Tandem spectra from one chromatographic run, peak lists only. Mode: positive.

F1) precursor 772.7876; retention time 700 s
#Ion m/z	Height
57.071	0.8
85.102	1.0
97.104	1.2
111.115	2.0
125.132	1.3
139.147	1.5
153.162	1.3
155.181	0.8
184.074	2.9
195.207	0.7
279.236	2.4
293.252	1.5
295.347	0.8
298.271	2.6
307.265	0.8
369.340	0.8
375.372	1.0
379.425	0.9
419.387	1.4
447.422	0.9
475.523	31.1
489.457	1.1
492.551	7.2
503.498	1.1
517.502	2.3
531.504	1.1
545.546	1.4
571.605	1.8
643.635	3.1
657.632	0.7
668.880	1.0
671.585	0.8
694.799	0.7
712.956	0.7
755.764	64.7
772.789	100.0

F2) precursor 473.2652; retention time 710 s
#Ion m/z	Height
59.062	11.0
74.098	0.8
88.113	4.5
195.004	1.7
226.996	4.1
232.978	0.7
264.949	1.1
286.997	1.2
288.901	1.2
301.145	5.5
302.144	0.8
308.960	1.2
350.910	1.1
350.945	1.7
353.080	1.3
355.211	1.3
357.158	3.0
368.919	1.8
368.983	1.3
378.915	1.3
384.992	1.8
386.214	1.3
386.319	1.3
412.878	0.9
412.899	1.4
412.991	1.4
413.264	45.8
414.271	10.6
415.280	3.7
428.939	1.9
428.967	2.1
455.962	1.8
456.124	2.0
456.408	2.4
456.429	1.3
473.263	100.0

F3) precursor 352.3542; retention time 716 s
#Ion m/z	Height
74.097	100.0
149.022	1.2
279.093	1.7
352.357	96.4

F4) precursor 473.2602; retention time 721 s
#Ion m/z	Height
59.062	12.2
88.114	2.9
102.127	0.7
226.993	3.3
301.137	4.8
353.150	0.6
357.140	0.6
357.161	0.6
378.915	2.1
384.999	1.6
386.325	0.6
412.990	1.1
413.266	53.9
414.268	8.4
415.005	0.7
415.255	0.7
415.277	2.7
473.266	100.0

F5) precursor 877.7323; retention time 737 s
#Ion m/z	Height
575.503	1.5
576.503	2.4
577.517	25.8
578.520	46.0
579.536	0.9
580.527	1.3
597.484	1.0
603.533	13.3
604.536	29.6
606.554	1.0
860.768	1.5
877.722	100.0

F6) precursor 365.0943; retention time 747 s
#Ion m/z	Height
59.062	1.6
80.948	1.9
86.072	3.0
86.095	1.2
88.114	7.5
128.954	4.7
149.022	23.8
174.136	1.1
185.042	2.5
203.049	5.0
205.086	7.5
220.972	1.2
242.962	2.5
260.971	3.5
263.011	3.5
263.024	2.4
278.939	1.3
279.161	12.9
282.137	1.3
304.978	1.9
305.018	1.4
307.107	1.4
320.294	100.0
320.970	5.5
320.987	5.0
330.259	1.5
346.945	5.0
348.242	2.5
348.257	1.5

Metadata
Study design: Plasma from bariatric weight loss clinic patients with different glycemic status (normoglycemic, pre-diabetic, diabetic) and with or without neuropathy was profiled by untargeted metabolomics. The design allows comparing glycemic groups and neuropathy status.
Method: reversed-phase LC-MS positive mode QTOF
Run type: pooled QC
Study: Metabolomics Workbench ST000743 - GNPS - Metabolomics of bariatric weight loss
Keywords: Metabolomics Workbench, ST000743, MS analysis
